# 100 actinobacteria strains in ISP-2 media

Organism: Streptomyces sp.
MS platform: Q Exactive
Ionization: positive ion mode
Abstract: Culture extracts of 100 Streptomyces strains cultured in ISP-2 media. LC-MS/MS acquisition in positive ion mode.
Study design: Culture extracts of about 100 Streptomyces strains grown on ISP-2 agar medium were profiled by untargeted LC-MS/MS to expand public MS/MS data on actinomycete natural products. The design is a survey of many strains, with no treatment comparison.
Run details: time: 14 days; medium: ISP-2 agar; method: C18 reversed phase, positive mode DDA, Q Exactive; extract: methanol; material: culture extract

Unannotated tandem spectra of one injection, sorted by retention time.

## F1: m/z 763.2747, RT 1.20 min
<pre>
126.0551, 66;
147.0589, 132;
162.0763, 78;
181.0466, 219;
183.0767, 95;
205.0471, 63;
250.0682, 158;
273.1087, 131;
274.0682, 184;
292.0788, 706;
293.0991, 115;
357.1053, 112;
375.1160, 720;
387.1161, 101;
399.1161, 176;
404.1314, 147;
417.1266, 124;
435.1375, 101;
453.1479, 999;
454.1518, 95;
565.2008, 272;
633.2108, 73
</pre>

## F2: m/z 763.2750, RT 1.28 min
<pre>
126.0552, 61;
147.0590, 118;
181.0467, 239;
183.0766, 97;
205.0465, 53;
250.0682, 165;
273.1085, 167;
274.0683, 178;
292.0789, 784;
293.0993, 101;
357.1057, 145;
375.1162, 749;
376.1190, 75;
387.1163, 143;
399.1164, 185;
404.1316, 143;
417.1267, 157;
435.1372, 131;
453.1480, 999;
454.1508, 103;
565.2006, 302;
633.2114, 70
</pre>

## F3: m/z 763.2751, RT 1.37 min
<pre>
126.0551, 61;
147.0590, 111;
162.0763, 65;
181.0466, 243;
183.0767, 112;
250.0683, 187;
273.1083, 134;
274.0682, 177;
292.0788, 812;
293.0992, 111;
357.1056, 138;
375.1161, 764;
376.1187, 71;
387.1162, 140;
399.1161, 168;
404.1315, 186;
417.1267, 162;
435.1370, 137;
453.1479, 999;
454.1507, 102;
565.2007, 288;
633.2115, 88
</pre>

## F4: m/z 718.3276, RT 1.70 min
<pre>
159.0767, 36;
183.1495, 728;
184.1528, 46;
211.1444, 999;
212.1478, 49;
213.0872, 45;
231.0613, 87;
233.1502, 58;
238.1188, 33;
288.0830, 66;
312.1919, 150;
325.1144, 52;
326.1710, 46;
330.2029, 909;
331.2069, 77;
343.1248, 69;
371.1205, 54;
389.1309, 95;
450.1618, 34;
457.1933, 50;
468.1735, 88;
581.2572, 88
</pre>

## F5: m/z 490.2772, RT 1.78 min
<pre>
116.0707, 264;
198.1126, 65;
212.1284, 61;
213.1597, 61;
216.1235, 140;
230.1390, 201;
234.1339, 96;
248.1496, 88;
263.1758, 630;
265.1906, 80;
291.1707, 999;
292.1741, 102;
293.1864, 217;
311.1969, 463;
321.1812, 228;
329.2075, 214;
339.1920, 227;
357.2033, 81;
406.2343, 280;
407.1609, 216;
436.2444, 97;
437.1708, 64
</pre>

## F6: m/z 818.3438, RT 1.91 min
<pre>
183.1495, 539;
185.0557, 35;
211.1445, 965;
212.1473, 37;
215.1392, 114;
217.0823, 102;
227.1032, 66;
233.1496, 118;
245.0772, 416;
282.1086, 51;
294.1819, 30;
312.1922, 476;
313.1959, 39;
330.2029, 999;
331.2069, 91;
342.0944, 63;
342.1303, 219;
360.1044, 278;
461.1528, 30;
471.1357, 40;
489.1451, 81;
557.2104, 51
</pre>

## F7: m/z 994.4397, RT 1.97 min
<pre>
199.1081, 147;
227.1030, 999;
228.1064, 37;
298.1399, 32;
324.1556, 94;
342.1665, 624;
343.1703, 46;
425.2029, 31;
427.1827, 80;
453.1987, 513;
454.2020, 57;
550.2497, 35;
568.2620, 377;
569.2632, 46;
653.2795, 69;
679.2946, 94;
794.3574, 170;
795.3589, 35
</pre>

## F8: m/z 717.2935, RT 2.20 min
<pre>
102.0551, 49;
185.0923, 60;
199.1080, 290;
213.0873, 162;
217.0825, 88;
227.1030, 878;
229.1549, 80;
243.1343, 241;
245.0772, 191;
245.1134, 70;
261.1449, 79;
328.1143, 55;
340.1871, 129;
342.1301, 186;
358.1978, 999;
359.2011, 101;
360.1041, 161;
370.1255, 82;
457.1580, 60;
459.2457, 89;
473.2249, 101;
489.1836, 97
</pre>

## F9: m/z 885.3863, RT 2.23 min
<pre>
185.0923, 38;
187.1080, 86;
213.0872, 143;
215.1030, 245;
245.1136, 927;
246.1175, 51;
314.1716, 56;
328.1144, 999;
329.1176, 70;
360.1407, 307;
379.1616, 34;
425.1671, 72;
427.1828, 100;
554.2098, 87;
572.2208, 793;
573.2242, 117;
671.2896, 52
</pre>

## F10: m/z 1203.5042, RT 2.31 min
<pre>
187.0716, 332;
199.1078, 145;
212.1032, 101;
227.1031, 705;
243.1343, 213;
244.0932, 166;
341.1470, 122;
356.1458, 611;
427.1477, 119;
438.1634, 126;
456.1720, 101;
469.2308, 300;
470.1895, 132;
487.2406, 999;
552.2054, 100;
567.2064, 147;
585.2156, 136;
601.2829, 197;
681.2490, 273;
682.2350, 202;
699.2581, 230;
717.2682, 141
</pre>

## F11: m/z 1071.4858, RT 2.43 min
<pre>
116.0708, 57;
148.0607, 81;
169.0972, 127;
173.0923, 76;
186.1238, 39;
199.1079, 53;
227.1032, 207;
282.1814, 88;
284.1248, 79;
320.1459, 151;
324.1201, 168;
328.1506, 229;
355.1621, 56;
381.1771, 79;
395.1573, 127;
399.1884, 168;
413.1679, 109;
526.2515, 199;
528.2305, 194;
546.2413, 999;
547.2439, 108;
659.3253, 48
</pre>

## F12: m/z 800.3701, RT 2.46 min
<pre>
185.0923, 45;
199.1079, 96;
213.0873, 244;
227.1031, 327;
231.0978, 95;
247.1294, 57;
326.1714, 30;
344.1823, 999;
345.1855, 84;
439.1827, 45;
457.1938, 36;
570.2785, 178
</pre>

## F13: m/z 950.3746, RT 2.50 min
<pre>
145.0609, 71;
185.0921, 108;
199.0715, 61;
213.0873, 593;
217.0822, 177;
231.0982, 45;
274.1035, 126;
281.1137, 55;
300.1191, 181;
343.1255, 89;
361.1354, 213;
378.1666, 999;
379.1698, 82;
425.1682, 88;
458.1875, 43;
493.1929, 75;
555.2055, 79;
573.2164, 121;
590.2466, 299;
591.2482, 56;
677.2776, 69;
950.3756, 43
</pre>

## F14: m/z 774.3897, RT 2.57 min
<pre>
102.0551, 140;
175.1080, 141;
213.1602, 112;
215.1396, 124;
229.1187, 999;
241.0823, 209;
243.1344, 256;
259.0929, 718;
312.1558, 335;
340.1509, 799;
342.2028, 402;
358.1615, 582;
372.1773, 169;
453.2358, 103;
469.1937, 506;
471.2458, 175;
487.2043, 787;
488.2070, 106;
501.2200, 130;
572.2930, 180;
582.2780, 142;
600.2885, 335
</pre>

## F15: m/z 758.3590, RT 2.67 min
<pre>
191.0666, 37;
199.1081, 175;
201.1237, 64;
227.1030, 999;
228.1066, 51;
229.1187, 93;
304.1509, 125;
312.1920, 66;
340.1874, 351;
437.2037, 35;
455.2144, 356;
456.2172, 33;
512.2354, 35;
530.2464, 466;
531.2490, 79
</pre>

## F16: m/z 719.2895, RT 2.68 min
<pre>
116.0708, 33;
195.1131, 32;
227.1030, 189;
231.0616, 59;
263.1395, 372;
352.1144, 34;
360.1924, 999;
361.1958, 120
</pre>

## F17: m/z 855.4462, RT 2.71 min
<pre>
173.0925, 160;
183.1494, 255;
187.1444, 159;
197.1291, 103;
199.1078, 101;
209.0925, 137;
211.1445, 391;
215.1395, 183;
227.1029, 364;
243.1341, 125;
284.1246, 97;
340.1873, 999;
373.1723, 578;
374.1753, 143;
413.2761, 168;
423.2248, 155;
441.2350, 118;
469.2311, 109;
512.2722, 305;
655.3666, 95;
665.3513, 114;
683.3622, 159
</pre>

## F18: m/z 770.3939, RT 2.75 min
<pre>
116.0708, 221;
171.1131, 163;
199.1080, 999;
200.1117, 39;
201.1236, 469;
213.0873, 57;
217.1187, 104;
227.1030, 200;
229.1187, 466;
296.1252, 62;
296.1609, 244;
314.1352, 376;
314.1715, 413;
342.2029, 63;
411.1884, 72;
427.2195, 84;
429.1987, 106;
457.2300, 89;
542.2463, 36;
655.3324, 55
</pre>

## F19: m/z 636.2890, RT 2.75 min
<pre>
116.0708, 86;
136.0760, 38;
185.0925, 152;
213.0873, 826;
214.0910, 59;
231.0976, 46;
247.1089, 69;
247.1293, 119;
265.1187, 171;
326.1719, 77;
344.1823, 999;
345.1855, 87
</pre>

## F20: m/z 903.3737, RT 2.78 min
<pre>
159.0920, 405;
170.0603, 33;
187.0868, 33;
187.1077, 56;
199.1080, 136;
215.1032, 68;
227.1030, 508;
241.0820, 31;
259.0926, 158;
277.1038, 65;
299.1032, 105;
316.1297, 155;
356.1435, 62;
374.1564, 999;
375.1599, 83;
401.1832, 112;
530.2256, 80
</pre>

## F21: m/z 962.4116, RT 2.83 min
<pre>
136.0759, 216;
195.0770, 61;
212.1031, 69;
213.0873, 570;
228.1347, 79;
230.1138, 135;
245.0773, 280;
298.1768, 75;
326.1715, 400;
376.1510, 98;
395.1931, 99;
408.1409, 152;
412.2197, 95;
422.2041, 67;
423.1875, 126;
440.2147, 999;
441.1955, 191;
538.2515, 91;
555.2783, 249;
603.2783, 102;
705.3105, 68;
733.3063, 104
</pre>

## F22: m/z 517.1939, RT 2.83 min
<pre>
162.0763, 94;
180.0658, 44;
215.1394, 71;
227.0819, 37;
243.1343, 104;
253.0612, 36;
267.0769, 59;
275.1605, 77;
279.0769, 42;
307.1084, 38;
322.1193, 73;
340.1297, 149;
350.1142, 49;
358.1404, 34;
368.1247, 999;
369.1281, 148;
386.1352, 34
</pre>

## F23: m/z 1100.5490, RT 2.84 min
<pre>
183.1495, 357;
211.1445, 543;
229.1188, 185;
249.0726, 88;
283.1407, 176;
301.1511, 212;
310.2130, 390;
312.1921, 163;
396.2250, 150;
411.2615, 171;
414.2351, 207;
439.2562, 301;
477.1832, 194;
493.2787, 87;
511.2889, 118;
554.2828, 293;
624.3722, 105;
669.3076, 96;
687.3207, 999;
688.3244, 145;
723.4387, 95;
788.3688, 138
</pre>

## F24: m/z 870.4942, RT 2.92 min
<pre>
116.0707, 52;
183.1494, 328;
200.1032, 96;
211.1443, 459;
247.1293, 390;
283.1407, 192;
285.1924, 76;
301.1512, 195;
310.2130, 272;
312.1923, 108;
313.1875, 51;
369.2136, 58;
396.2247, 142;
411.2609, 99;
414.2356, 131;
457.2664, 999;
458.2697, 104;
493.2770, 55;
511.2874, 51;
558.3151, 138;
606.3613, 54;
610.3561, 51
</pre>

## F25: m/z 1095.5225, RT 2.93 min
<pre>
181.0976, 70;
193.0975, 70;
199.1081, 91;
215.1393, 58;
221.0926, 77;
263.0879, 155;
264.1346, 70;
282.1454, 312;
300.1558, 196;
304.1298, 523;
322.1402, 243;
375.2034, 88;
385.2459, 107;
395.2295, 147;
403.1983, 180;
413.2402, 187;
477.2187, 84;
510.2556, 60;
528.2673, 394;
657.3104, 70;
675.3209, 999;
676.3243, 118
</pre>

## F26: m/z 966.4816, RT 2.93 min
<pre>
181.0975, 54;
187.1444, 63;
193.0974, 64;
199.1078, 80;
215.1395, 219;
221.0924, 73;
282.1453, 310;
300.1559, 165;
304.1298, 554;
310.1765, 78;
322.1404, 293;
330.1665, 53;
348.1770, 101;
369.2141, 51;
375.2029, 76;
385.2453, 117;
395.2298, 172;
403.1983, 191;
413.2399, 199;
528.2674, 106;
546.2776, 999;
547.2812, 111
</pre>

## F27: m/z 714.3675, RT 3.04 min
<pre>
169.1338, 540;
173.0559, 70;
197.1287, 999;
198.1320, 49;
217.1550, 84;
270.0724, 31;
270.1088, 39;
288.0830, 421;
314.2079, 926;
315.2114, 79;
339.1305, 38;
342.1301, 43;
355.1620, 39;
369.1774, 68;
373.1723, 129;
385.1360, 71;
401.1671, 41;
438.1992, 48;
470.2255, 40;
484.2042, 32;
498.2199, 42;
569.2936, 32
</pre>

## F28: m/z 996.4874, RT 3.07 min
<pre>
129.1020, 57;
157.0974, 52;
183.1495, 393;
185.0924, 80;
209.0924, 162;
211.1442, 99;
245.0769, 62;
278.1504, 73;
282.1095, 74;
283.1759, 61;
300.1192, 287;
306.1452, 367;
391.2346, 158;
398.2043, 55;
419.2302, 65;
429.1628, 423;
437.2391, 51;
542.2479, 173;
560.2570, 999;
561.2591, 135;
737.2656, 80;
867.3244, 64
</pre>

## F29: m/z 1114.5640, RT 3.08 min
<pre>
183.1495, 416;
200.1029, 110;
211.1444, 663;
229.1189, 141;
263.0878, 182;
283.1405, 279;
285.1923, 117;
301.1509, 290;
310.2129, 463;
312.1918, 178;
344.1457, 122;
396.2244, 224;
411.2608, 241;
414.2355, 259;
439.2556, 400;
491.1996, 158;
493.2773, 126;
554.2830, 466;
624.3720, 140;
701.3364, 999;
702.3398, 131;
802.3825, 142
</pre>

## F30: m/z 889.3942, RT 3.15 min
<pre>
116.0709, 50;
155.0818, 36;
167.0819, 49;
270.1088, 350;
339.1303, 175;
367.1253, 238;
385.1360, 999;
386.1396, 94;
402.1628, 80;
417.1776, 35;
452.2151, 81;
470.2256, 191;
480.2088, 60;
498.2203, 466;
499.2224, 54;
581.2592, 36;
595.2723, 41;
613.2842, 179;
627.2631, 54;
643.2377, 51;
746.3375, 59;
774.3303, 61
</pre>

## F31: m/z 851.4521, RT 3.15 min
<pre>
171.1129, 114;
181.0970, 65;
193.0973, 69;
199.1080, 337;
203.1026, 56;
215.1394, 257;
221.0924, 105;
233.1500, 279;
282.1453, 232;
298.1761, 47;
300.1556, 121;
304.1296, 778;
305.1324, 55;
322.1403, 381;
323.1436, 39;
334.1972, 74;
375.2034, 135;
395.2293, 163;
403.1984, 224;
413.2399, 160;
431.2507, 999;
432.2544, 141
</pre>

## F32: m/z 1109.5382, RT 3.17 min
<pre>
181.0974, 115;
193.0974, 94;
199.1080, 141;
221.0923, 105;
264.1346, 87;
277.1036, 231;
282.1452, 482;
300.1558, 306;
304.1295, 701;
322.1402, 406;
375.2031, 105;
385.2450, 190;
395.2295, 186;
403.1981, 252;
413.2400, 215;
491.2359, 83;
492.2468, 87;
510.2573, 81;
528.2670, 610;
671.3255, 90;
689.3363, 999;
690.3394, 135
</pre>

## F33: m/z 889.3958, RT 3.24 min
<pre>
116.0707, 40;
155.0818, 37;
167.0817, 48;
249.1235, 37;
270.1088, 372;
339.1304, 189;
367.1253, 227;
385.1360, 999;
386.1395, 79;
402.1628, 88;
452.2148, 114;
470.2254, 214;
480.2099, 86;
498.2203, 475;
499.2230, 61;
595.2738, 44;
613.2839, 182;
614.2867, 34;
627.2639, 70;
643.2363, 45;
746.3358, 51;
774.3332, 66
</pre>

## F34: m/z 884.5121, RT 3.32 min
<pre>
162.0764, 151;
183.1495, 321;
200.1031, 109;
211.1445, 559;
230.1137, 63;
261.1449, 761;
283.1405, 220;
285.1925, 78;
301.1512, 286;
310.2128, 442;
312.1921, 153;
396.2246, 137;
411.2614, 146;
414.2352, 162;
471.2821, 999;
472.2848, 111;
493.2776, 68;
509.3079, 75;
511.2880, 77;
572.3298, 131;
624.3724, 106;
657.2899, 91
</pre>

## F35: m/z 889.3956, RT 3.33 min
<pre>
116.0708, 47;
155.0816, 39;
167.0818, 41;
249.1238, 34;
270.1088, 374;
339.1307, 148;
367.1253, 209;
385.1360, 999;
386.1391, 81;
402.1624, 75;
417.1774, 40;
452.2149, 91;
470.2254, 194;
480.2097, 102;
498.2201, 457;
499.2226, 48;
595.2732, 40;
613.2836, 171;
614.2874, 39;
627.2635, 61;
746.3376, 53;
774.3308, 70
</pre>

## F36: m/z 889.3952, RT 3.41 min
<pre>
116.0708, 47;
167.0819, 52;
270.1088, 349;
339.1305, 196;
367.1252, 238;
385.1359, 999;
386.1392, 114;
402.1624, 84;
417.1784, 36;
452.2145, 84;
470.2251, 216;
480.2094, 95;
498.2202, 437;
499.2225, 69;
581.2560, 37;
595.2723, 43;
613.2839, 180;
614.2868, 36;
627.2633, 69;
643.2372, 50;
746.3383, 63;
774.3326, 75
</pre>

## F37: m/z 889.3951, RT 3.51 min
<pre>
116.0708, 36;
201.1236, 34;
249.1236, 38;
270.1088, 316;
339.1304, 159;
367.1253, 255;
385.1360, 999;
386.1394, 73;
402.1629, 69;
452.2145, 75;
470.2250, 219;
480.2094, 82;
498.2202, 435;
499.2219, 61;
581.2578, 35;
613.2842, 164;
614.2869, 45;
627.2634, 82;
643.2341, 39;
746.3390, 56;
774.3326, 101
</pre>

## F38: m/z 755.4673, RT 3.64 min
<pre>
183.1494, 366;
185.1286, 85;
211.1443, 239;
238.1188, 83;
256.1297, 110;
282.1816, 708;
323.2088, 78;
325.1876, 75;
351.2031, 425;
353.2188, 71;
367.2710, 139;
369.2133, 93;
395.2660, 380;
412.2550, 67;
422.2404, 999;
423.2426, 96;
440.2513, 207;
466.3396, 70;
494.2980, 67;
494.3344, 133;
535.3246, 390;
553.3352, 166
</pre>

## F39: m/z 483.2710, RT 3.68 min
<pre>
169.0974, 80;
197.0923, 309;
215.1031, 999;
216.1066, 52;
251.1644, 38;
318.2068, 38;
465.2602, 150
</pre>

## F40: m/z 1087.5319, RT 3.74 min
<pre>
169.1339, 262;
197.1287, 394;
270.1088, 350;
314.2079, 430;
339.1305, 180;
358.1619, 61;
367.1255, 168;
385.1360, 999;
386.1384, 62;
402.1629, 102;
417.1780, 63;
427.2917, 73;
452.2151, 110;
470.2258, 208;
480.2094, 89;
498.2200, 429;
581.2577, 80;
627.2643, 92;
643.2357, 107;
746.3369, 125;
774.3316, 184;
811.4214, 212
</pre>

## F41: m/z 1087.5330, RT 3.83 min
<pre>
169.1338, 229;
197.1288, 389;
270.1088, 333;
314.2079, 352;
339.1306, 131;
358.1608, 65;
367.1257, 190;
385.1360, 999;
402.1626, 117;
417.1771, 50;
427.2926, 56;
452.2148, 75;
470.2253, 163;
480.2104, 79;
498.2202, 388;
581.2561, 71;
609.2526, 51;
627.2625, 72;
643.2370, 105;
746.3347, 98;
774.3317, 152;
811.4205, 180
</pre>

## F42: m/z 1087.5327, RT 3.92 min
<pre>
169.1337, 240;
197.1287, 350;
270.1089, 414;
314.2078, 448;
339.1309, 100;
367.1253, 218;
385.1360, 999;
402.1634, 127;
417.1779, 80;
427.2923, 56;
452.2147, 86;
470.2259, 223;
480.2097, 92;
498.2204, 407;
581.2571, 50;
627.2643, 71;
643.2356, 120;
694.3403, 63;
729.3098, 70;
746.3358, 104;
774.3320, 185;
811.4201, 216
</pre>

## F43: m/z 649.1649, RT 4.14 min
<pre>
132.0116, 677;
184.0759, 87;
200.0709, 313;
210.0554, 526;
212.0713, 123;
244.0431, 99;
269.0922, 85;
303.0800, 118;
313.1197, 115;
323.1039, 174;
331.0753, 578;
345.0911, 404;
357.0912, 160;
364.1294, 88;
366.1459, 95;
373.0859, 206;
400.1329, 209;
442.1434, 132;
444.1235, 547;
445.1253, 87;
486.1339, 999;
487.1371, 132
</pre>

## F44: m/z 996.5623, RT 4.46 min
<pre>
157.0975, 47;
183.1495, 40;
185.0923, 43;
201.1236, 35;
211.1444, 46;
229.1188, 36;
308.1973, 86;
326.1716, 46;
395.2295, 58;
423.2244, 217;
471.2815, 95;
510.2572, 62;
568.3350, 999;
569.3385, 125;
655.3677, 64
</pre>

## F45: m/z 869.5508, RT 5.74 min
<pre>
107.0492, 385;
109.1013, 453;
111.0442, 867;
123.0805, 555;
125.0962, 406;
135.0806, 378;
135.1169, 999;
153.0548, 587;
157.0862, 371;
169.0859, 486;
171.0651, 580;
207.1380, 371;
209.1174, 544;
213.0760, 388;
235.1336, 436;
265.1802, 417;
281.1019, 542;
293.1755, 396;
299.1130, 517;
545.2761, 388;
597.2726, 487;
851.5015, 778
</pre>

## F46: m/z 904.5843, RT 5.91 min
<pre>
107.0857, 418;
111.0442, 999;
135.1170, 619;
153.0548, 424;
169.0862, 416;
169.1225, 454;
207.1384, 383;
209.1176, 499;
235.1330, 408;
253.1438, 886;
265.1802, 675;
281.1023, 649;
283.1907, 389;
293.1750, 360;
299.1130, 631;
377.1968, 382;
447.2383, 429;
509.2539, 439;
527.2646, 540;
545.2753, 781;
563.2857, 755;
581.2964, 415
</pre>

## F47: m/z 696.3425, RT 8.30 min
<pre>
469.1179, 32;
525.1808, 300;
526.1840, 35;
581.2438, 999;
582.2477, 183;
637.3064, 254;
638.3107, 53
</pre>

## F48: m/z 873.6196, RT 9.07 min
<pre>
441.2982, 939;
442.3018, 122;
455.3138, 999;
455.3459, 54;
456.3179, 143
</pre>

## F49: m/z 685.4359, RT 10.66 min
<pre>
123.0416, 210;
137.0575, 60;
172.0308, 45;
179.0684, 51;
184.1306, 39;
197.0800, 42;
209.0786, 63;
230.7720, 40;
237.1098, 54;
525.4290, 53;
539.1377, 43;
685.4368, 999
</pre>
